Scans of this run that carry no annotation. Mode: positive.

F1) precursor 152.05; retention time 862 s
mzs = [152.048, 59.074, 58.066, 134.061, 89.061, 80.033, 60.032]
intensities = [100, 17, 14, 2, 1, 1, 1]

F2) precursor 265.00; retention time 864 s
mzs = [241.988, 223.978, 256.004, 201.054, 183.042, 248.113, 212.867]
intensities = [100, 46, 31, 4, 3, 2, 2]

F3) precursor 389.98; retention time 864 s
mzs = [389.985, 149.024, 167.034, 71.086, 345.995, 57.071, 96.095, 62.914]
intensities = [100, 43, 11, 10, 2, 2, 1, 1]

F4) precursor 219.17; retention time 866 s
mzs = [148.035, 62.983, 158.020, 176.030, 203.144, 156.065, 174.113, 190.090, 80.973]
intensities = [100, 74, 32, 15, 12, 9, 8, 8, 8]

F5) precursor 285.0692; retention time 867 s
mzs = [285.070, 257.075, 50.051, 116.071]
intensities = [100, 12, 2, 1]

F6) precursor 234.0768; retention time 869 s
mzs = [234.078, 144.993, 112.074, 174.076, 163.004, 102.056, 212.870, 172.099, 90.920]
intensities = [100, 85, 22, 4, 2, 2, 1, 1, 1]

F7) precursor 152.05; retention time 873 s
mzs = [152.048, 59.074, 58.066, 93.070]
intensities = [100, 19, 15, 1]

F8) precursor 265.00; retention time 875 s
mzs = [241.988, 223.978, 256.004, 196.966, 248.113, 62.982, 57.067]
intensities = [100, 47, 32, 3, 1, 1, 1]

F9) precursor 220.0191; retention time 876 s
mzs = [220.020, 62.983, 148.035, 158.020, 205.160, 203.144, 174.112, 130.025, 176.030, 189.022, 85.954]
intensities = [100, 89, 73, 25, 8, 6, 6, 6, 5, 4, 4]

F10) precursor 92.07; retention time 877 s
mzs = [74.061, 92.071, 56.051, 65.040]
intensities = [100, 98, 61, 9]

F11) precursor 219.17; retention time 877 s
mzs = [148.035, 62.983, 158.019, 203.144, 176.030, 179.112, 93.908]
intensities = [100, 69, 28, 25, 10, 6, 6]

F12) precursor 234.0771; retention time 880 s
mzs = [234.078, 144.993, 112.074, 128.954, 212.892, 57.071, 170.817, 145.997, 88.022, 207.811, 59.980, 208.204]
intensities = [100, 96, 25, 1, 1, 1, 1, 1, 1, 1, 1, 1]

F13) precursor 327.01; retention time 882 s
mzs = [98.985, 174.993, 251.001, 293.112, 153.051, 94.934, 78.975, 84.911, 57.959, 50.941]
intensities = [100, 57, 23, 3, 3, 3, 3, 2, 2, 2]

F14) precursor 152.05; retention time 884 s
mzs = [152.048, 59.074, 58.066, 134.060]
intensities = [100, 15, 12, 1]

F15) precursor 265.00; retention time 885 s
mzs = [241.988, 223.978, 256.004, 196.966]
intensities = [100, 37, 30, 1]

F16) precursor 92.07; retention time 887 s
mzs = [92.071, 74.061, 56.051, 65.040]
intensities = [100, 92, 54, 12]

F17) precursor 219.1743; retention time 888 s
mzs = [219.175, 148.035, 62.983, 203.144, 205.158, 211.800, 95.963, 51.917]
intensities = [100, 8, 2, 2, 1, 1, 1, 1]

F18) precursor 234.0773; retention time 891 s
mzs = [234.078, 144.994, 112.074, 88.023, 128.953, 229.914, 133.142]
intensities = [100, 86, 25, 3, 2, 2, 2]

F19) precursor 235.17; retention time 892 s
mzs = [235.170, 144.993, 112.074, 179.107, 57.071, 145.997, 62.037]
intensities = [100, 19, 7, 3, 2, 2, 2]

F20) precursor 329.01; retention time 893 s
mzs = [98.985, 174.993, 176.989, 252.999, 303.926, 312.267, 75.948]
intensities = [100, 33, 12, 6, 3, 3, 2]

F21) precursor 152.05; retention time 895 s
mzs = [152.048, 59.074, 58.066, 141.080, 134.060, 144.960]
intensities = [100, 17, 12, 1, 1, 1]

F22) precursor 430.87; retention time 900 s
mzs = [136.941, 234.918, 332.895, 235.921]
intensities = [100, 96, 18, 2]

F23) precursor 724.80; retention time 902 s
mzs = [234.918, 136.941, 332.895, 528.850, 430.873, 626.828, 235.922, 333.899]
intensities = [100, 68, 63, 30, 11, 5, 2, 1]

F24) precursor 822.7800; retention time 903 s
mzs = [234.918, 332.895, 136.941, 528.851, 626.828, 430.874, 235.922, 333.899]
intensities = [100, 72, 55, 36, 12, 11, 2, 1]

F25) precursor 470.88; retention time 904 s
mzs = [470.878, 176.876, 372.831, 212.888]
intensities = [100, 62, 4, 1]

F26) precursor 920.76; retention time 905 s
mzs = [234.918, 332.895, 136.941, 626.828, 528.850, 430.872, 724.796, 333.900]
intensities = [100, 80, 45, 34, 30, 14, 2, 2]

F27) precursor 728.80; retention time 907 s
mzs = [236.916, 234.918, 136.941, 334.893, 138.939, 332.896, 336.892, 530.850, 532.849, 238.914, 235.921, 237.919, 333.898, 335.897, 531.849, 432.870, 234.941, 528.848, 137.944, 630.822, 269.184, 434.868, 317.835, 296.951, 212.874, 399.134, 194.200]
intensities = [100, 96, 95, 75, 61, 34, 22, 22, 21, 19, 11, 11, 10, 5, 5, 4, 4, 3, 3, 3, 3, 3, 3, 2, 2, 2, 2]

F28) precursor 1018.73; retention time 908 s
mzs = [234.918, 332.895, 626.827, 528.850, 136.941, 430.872, 724.803, 822.775, 333.898, 627.821, 235.922]
intensities = [100, 94, 54, 42, 37, 19, 8, 4, 3, 3, 2]

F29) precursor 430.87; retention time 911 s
mzs = [136.941, 234.918, 332.895, 235.922, 137.944]
intensities = [100, 80, 14, 2, 1]

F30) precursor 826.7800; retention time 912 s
mzs = [234.918, 236.916, 334.893, 136.941, 332.895, 530.849, 138.939, 532.849, 336.891, 238.914, 630.823, 432.872, 333.899, 528.848, 628.817, 335.898, 235.921, 237.920, 531.849, 430.873, 434.866, 529.846, 140.936, 328.177, 428.878, 137.944, 317.781, 532.786, 103.017]
intensities = [100, 96, 87, 73, 48, 41, 35, 23, 21, 17, 14, 13, 10, 9, 8, 8, 8, 6, 4, 4, 3, 3, 2, 2, 2, 2, 2, 2, 2]

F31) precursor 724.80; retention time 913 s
mzs = [234.918, 136.941, 332.895, 528.850, 430.873, 626.823, 235.922, 333.896, 529.852]
intensities = [100, 69, 61, 25, 9, 3, 2, 2, 2]

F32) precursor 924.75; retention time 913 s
mzs = [234.918, 236.916, 334.893, 332.895, 136.941, 630.823, 628.827, 530.848, 138.938, 336.893, 432.870, 532.846, 333.898, 238.914, 528.849, 629.825, 235.921, 335.898, 626.823, 332.857, 430.871, 611.052, 531.847, 719.534, 391.704, 555.720, 266.034, 504.845, 256.199, 212.888, 582.573, 168.118, 79.877, 65.090, 128.024]
intensities = [100, 89, 81, 69, 64, 31, 30, 28, 25, 20, 19, 14, 12, 11, 10, 9, 6, 5, 5, 4, 3, 3, 3, 3, 3, 3, 3, 3, 3, 3, 3, 2, 2, 2, 2]

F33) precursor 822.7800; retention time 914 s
mzs = [234.918, 332.895, 136.941, 528.850, 430.873, 626.827, 333.898, 235.920, 529.851]
intensities = [100, 75, 54, 41, 14, 13, 2, 2, 2]

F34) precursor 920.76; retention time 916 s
mzs = [234.918, 332.895, 136.941, 626.827, 528.850, 430.873, 333.897, 627.828, 235.922, 724.799, 529.850]
intensities = [100, 77, 45, 39, 32, 15, 3, 2, 2, 2, 2]

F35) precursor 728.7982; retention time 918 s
mzs = [236.916, 136.941, 234.918, 334.894, 138.939, 532.844, 332.896, 336.893, 530.844, 238.915, 432.870, 235.921, 237.919, 333.898, 335.898, 434.870, 531.847, 137.944, 630.816, 541.979, 545.568, 430.871, 121.857]
intensities = [100, 83, 77, 59, 54, 26, 25, 24, 18, 16, 11, 11, 10, 5, 4, 4, 4, 4, 3, 3, 3, 2, 2]

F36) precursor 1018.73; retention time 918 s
mzs = [234.918, 332.895, 626.826, 528.850, 136.941, 430.872, 724.806, 822.785, 627.826, 529.854, 333.898]
intensities = [100, 96, 58, 45, 39, 20, 10, 4, 3, 2, 1]

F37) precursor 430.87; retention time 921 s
mzs = [136.941, 234.918, 332.895, 235.921, 137.944]
intensities = [100, 73, 15, 2, 1]

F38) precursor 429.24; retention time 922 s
mzs = [234.918, 136.941, 429.241, 332.894, 349.331, 263.968, 176.876, 232.812, 377.429, 170.817, 271.979, 191.830]
intensities = [100, 100, 28, 24, 2, 2, 2, 1, 1, 1, 1, 1]

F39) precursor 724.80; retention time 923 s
mzs = [234.918, 136.941, 332.895, 528.850, 430.873, 626.827, 235.922, 333.898, 529.852]
intensities = [100, 67, 65, 28, 11, 5, 2, 2, 1]

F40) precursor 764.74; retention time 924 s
mzs = [176.876, 372.831, 470.808, 568.784, 666.763, 372.873, 366.845, 238.215]
intensities = [100, 33, 14, 10, 2, 1, 1, 1]

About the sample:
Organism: Cellulomonas_sp
Mass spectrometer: Q Exactive
Preparation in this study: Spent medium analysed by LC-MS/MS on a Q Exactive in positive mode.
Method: Q Exactive, positive mode, LC-MS/MS
Treatment: bacterial isolate incubation in plant exudates
Strain: URHD0024
Material: spent medium
Data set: Avena isolates exudates uptake
Keywords: Avena, isolates, exudates, uptake
MassIVE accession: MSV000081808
